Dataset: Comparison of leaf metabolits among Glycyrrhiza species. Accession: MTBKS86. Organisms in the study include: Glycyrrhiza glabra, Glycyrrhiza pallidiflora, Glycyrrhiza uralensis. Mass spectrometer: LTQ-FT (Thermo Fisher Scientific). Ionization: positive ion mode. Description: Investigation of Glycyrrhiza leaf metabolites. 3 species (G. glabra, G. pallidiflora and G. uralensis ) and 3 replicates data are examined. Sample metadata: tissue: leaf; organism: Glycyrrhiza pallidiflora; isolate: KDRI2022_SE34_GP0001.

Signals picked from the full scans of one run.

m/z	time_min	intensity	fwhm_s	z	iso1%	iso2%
378.025	35.73	5.4e4	892	-	-	-
626.375	35.73	4.8e4	5	-	-	-
665.282	35.73	3.8e4	9	-	-	-
622.344	35.73	2.9e4	39	-	-	-
591.338	35.73	2.4e4	6	-	-	-
473.202	35.73	2.0e4	13	-	-	-
505.102	35.73	1.9e4	6	-	-	-
625.276	35.73	1.8e4	44	-	-	-
641.258	35.75	6.6e4	8	-	-	-
636.302	35.75	5.8e4	6	1	42	-
533.122	35.75	2.8e4	9	-	-	-
271.188	35.75	2.2e4	21	-	-	-
612.208	35.75	2.1e4	21	-	-	-
547.145	35.77	9.1e4	8	-	-	-
431.132	35.77	4.8e4	6	-	-	-
777.389	35.77	4.5e4	14	1	40	-
771.401	35.77	3.3e4	9	-	-	-
755.393	35.77	3.2e4	8	-	-	-
557.330	35.77	3.1e4	6	-	-	-
755.369	35.77	2.5e4	11	-	-	-
535.348	35.77	2.4e4	6	-	-	-
995.353	35.77	2.0e4	26	-	-	-
772.433	35.80	4.6e4	13	-	-	-
539.628	35.80	1.9e4	9	-	-	-
563.176	35.83	5.3e4	11	-	-	-
431.121	35.83	2.1e4	8	-	-	-
525.231	35.86	1.0e5	7	-	-	-
669.173	35.86	8.8e4	7	-	-	-
503.249	35.86	7.9e4	8	-	-	-
691.185	35.86	7.2e4	5	-	-	-
520.276	35.86	6.5e4	7	-	-	-
629.315	35.86	3.3e4	7	-	-	-
607.333	35.86	3.1e4	5	-	-	-
624.360	35.86	2.9e4	9	-	-	-
474.234	35.86	2.7e4	7	-	-	-
563.150	35.86	2.4e4	11	-	-	-
915.291	35.88	5.4e4	16	-	-	-
910.335	35.88	5.4e4	12	1	32	-
481.205	35.88	4.7e4	8	-	-	-
379.039	35.88	3.9e4	28	-	-	-
579.135	35.88	3.5e4	8	-	-	-
773.437	35.88	2.6e4	14	-	-	-
627.244	35.88	2.1e4	22	-	-	-
645.273	35.91	6.0e4	11	-	-	-
640.318	35.91	6.0e4	8	-	-	-
478.265	35.91	5.0e4	11	-	-	-
525.304	35.91	3.1e4	23	-	-	-
549.140	35.91	3.0e4	11	1	42	-
515.213	35.91	2.5e4	8	-	-	-
549.104	35.91	2.4e4	17	-	-	-
469.205	35.94	7.1e4	9	-	-	-
1127.562	35.94	5.1e4	10	-	-	-
992.415	35.94	4.0e4	9	-	-	-
1105.500	35.99	9.4e4	10	1	62	-
501.195	35.99	8.1e4	8	-	-	-
496.239	35.99	7.4e4	8	-	-	-
1249.623	35.99	7.4e4	12	1	56	-
1105.552	35.99	6.9e4	12	-	-	-
757.385	36.03	1.0e5	10	1	27	-
757.409	36.03	9.3e4	12	-	-	-
774.449	36.03	7.4e4	9	-	-	-
779.390	36.03	4.2e4	10	-	-	-
433.100	36.03	2.4e4	7	-	-	-
271.188	36.03	2.0e4	41	-	-	-
987.482	36.08	9.1e4	9	1	46	-
380.032	36.08	6.2e4	11	-	-	-
571.312	36.11	2.4e4	10	-	-	-
606.339	36.11	1.8e4	12	-	-	-
509.163	36.14	1.0e5	10	-	-	-
533.129	36.14	6.0e4	15	-	-	-
686.266	36.14	4.7e4	9	1	42	-
691.222	36.14	4.3e4	24	-	-	-
858.434	36.14	2.6e4	12	-	-	-
589.229	36.18	8.6e4	7	-	-	-
593.151	36.18	6.7e4	12	-	-	-
631.203	36.18	4.8e4	8	-	-	-
504.208	36.18	4.8e4	9	-	-	-
629.221	36.18	4.7e4	7	-	-	-
309.998	36.18	4.7e4	9	-	-	-
452.178	36.18	3.9e4	8	-	-	-
841.408	36.18	3.7e4	10	-	-	-
863.390	36.18	2.4e4	18	-	-	-
457.147	36.20	5.0e4	8	-	-	-
435.152	36.20	2.4e4	8	-	-	-
311.995	36.20	2.0e4	14	-	-	-
1103.565	36.23	5.1e4	8	1	53	-
520.276	36.23	3.3e4	24	-	-	-
1191.580	36.23	3.2e4	13	-	-	-
522.284	36.23	3.2e4	13	-	-	-
515.116	36.23	3.2e4	9	-	-	-
503.249	36.23	2.8e4	16	-	-	-
697.304	36.27	7.6e4	9	2	86	-
527.228	36.27	6.1e4	9	-	-	-
466.265	36.27	5.9e4	13	-	-	-
708.327	36.27	5.7e4	11	2	73	-
1219.539	36.27	4.3e4	9	-	-	-
716.309	36.27	4.0e4	7	-	-	-
522.273	36.27	3.9e4	9	-	-	-
705.849	36.27	3.8e4	9	-	-	-
510.161	36.27	3.2e4	6	-	-	-
1415.643	36.27	3.1e4	9	-	-	-
923.502	36.27	3.0e4	9	-	-	-
487.238	36.27	2.9e4	9	-	-	-
236.184	36.27	2.5e4	25	-	-	-
696.832	36.27	1.8e4	9	-	-	-
616.309	36.30	7.8e4	14	2	68	-
755.393	36.30	5.1e4	12	-	-	-
471.221	36.30	4.3e4	15	-	-	-
379.039	36.30	3.9e4	22	-	-	-
461.145	36.30	2.6e4	7	-	-	-
1205.560	36.35	8.9e4	10	-	-	-
1249.623	36.35	8.4e4	10	1	60	-
777.389	36.35	7.4e4	10	-	-	-
772.434	36.35	6.3e4	10	-	-	-
755.369	36.35	4.7e4	12	-	-	-
740.337	36.39	7.0e4	10	2	69	-
579.148	36.43	5.9e4	12	-	-	-
421.213	36.43	5.4e4	8	-	-	-
421.201	36.43	5.2e4	13	-	-	-
863.355	36.43	4.8e4	8	-	-	-
863.387	36.43	4.7e4	8	-	-	-
280.468	36.43	3.4e4	8	-	-	-
411.694	36.43	3.4e4	8	-	-	-
373.165	36.47	9.7e4	12	-	-	-
552.224	36.47	7.1e4	12	-	-	-
557.179	36.47	6.3e4	9	1	19	-
552.236	36.47	5.9e4	12	-	-	-
509.369	36.47	2.2e4	12	-	-	-
249.206	36.47	1.8e4	27	-	-	-
971.487	36.52	3.9e4	9	-	-	-
525.304	36.52	2.2e4	14	-	-	-
606.349	36.55	1.0e5	17	-	-	-
1073.482	36.55	8.4e4	8	1	55	17
487.254	36.55	4.3e4	9	-	-	-
671.376	36.55	4.1e4	7	-	-	-
379.039	36.55	3.6e4	17	-	-	-
436.218	36.55	3.1e4	7	-	-	-
571.290	36.55	2.4e4	7	-	-	-
1083.539	36.55	2.1e4	8	-	-	-
606.324	36.55	2.0e4	13	-	-	-
629.315	36.55	2.0e4	26	-	-	-
583.106	36.59	7.9e4	8	-	-	-
308.001	36.59	6.9e4	15	-	-	-
377.042	36.59	5.5e4	49	-	-	-
280.562	36.59	4.0e4	6	-	-	-
280.565	36.59	2.0e4	8	-	-	-
553.096	36.61	7.3e4	8	-	-	-
811.420	36.61	4.4e4	41	-	-	-
1045.523	36.61	3.6e4	6	-	-	-
1059.428	36.61	3.2e4	8	1	53	-
469.354	36.61	3.1e4	53	-	-	-
1081.486	36.61	2.6e4	6	-	-	-
376.043	36.61	2.5e4	448	-	-	-
549.126	36.61	2.0e4	13	-	-	-
607.333	36.61	1.9e4	55	-	-	-
249.206	36.61	1.8e4	32	-	-	-
531.095	36.63	7.8e4	8	1	38	-
531.123	36.63	7.3e4	9	-	-	-
380.032	36.63	7.3e4	26	-	-	-
509.163	36.63	3.6e4	7	-	-	-
552.266	36.63	3.2e4	8	-	-	-
311.995	36.63	2.3e4	19	-	-	-
557.221	36.63	2.1e4	8	-	-	-
1075.570	36.66	3.6e4	9	1	55	-
649.380	36.66	2.4e4	9	-	-	-
649.363	36.66	2.3e4	6	-	-	-
609.294	36.66	1.8e4	15	-	-	-
892.325	36.68	7.5e4	9	-	-	-
596.198	36.68	6.9e4	7	-	-	-
601.153	36.68	5.4e4	7	-	-	-
447.129	36.68	5.1e4	7	-	-	-
897.281	36.68	3.6e4	11	-	-	-
858.435	36.68	3.2e4	14	1	44	-
811.396	36.68	2.5e4	6	-	-	-
793.401	36.68	2.3e4	7	-	-	-
811.369	36.68	2.0e4	9	-	-	-
959.523	36.68	2.0e4	7	-	-	-
507.353	36.71	2.8e4	8	-	-	-
579.149	36.71	2.2e4	6	-	-	-
377.041	36.73	4.7e4	10	-	-	-
529.335	36.73	4.4e4	6	-	-	-
1247.607	36.73	3.9e4	7	1	73	-
988.513	36.75	6.9e4	7	1	48	-
1155.420	36.75	5.3e4	8	-	-	-
953.476	36.75	3.9e4	7	-	-	-
274.074	36.75	3.4e4	8	-	-	-
993.469	36.75	3.1e4	7	-	-	-
624.307	36.75	2.9e4	8	2	94	-
1093.205	36.75	2.1e4	5	-	-	-
273.573	36.78	7.1e4	9	2	22	-
299.092	36.78	6.7e4	7	1	31	-
273.575	36.78	4.9e4	7	2	33	-
569.105	36.78	3.7e4	7	-	-	-
258.561	36.78	3.1e4	9	-	-	-
299.085	36.78	2.5e4	8	-	-	-
299.090	36.78	1.9e4	8	-	-	-
273.577	36.78	1.9e4	7	-	-	-
273.572	36.80	7.6e4	7	2	21	-
1085.255	36.80	5.5e4	4	-	-	-
1063.199	36.80	3.3e4	7	-	-	-
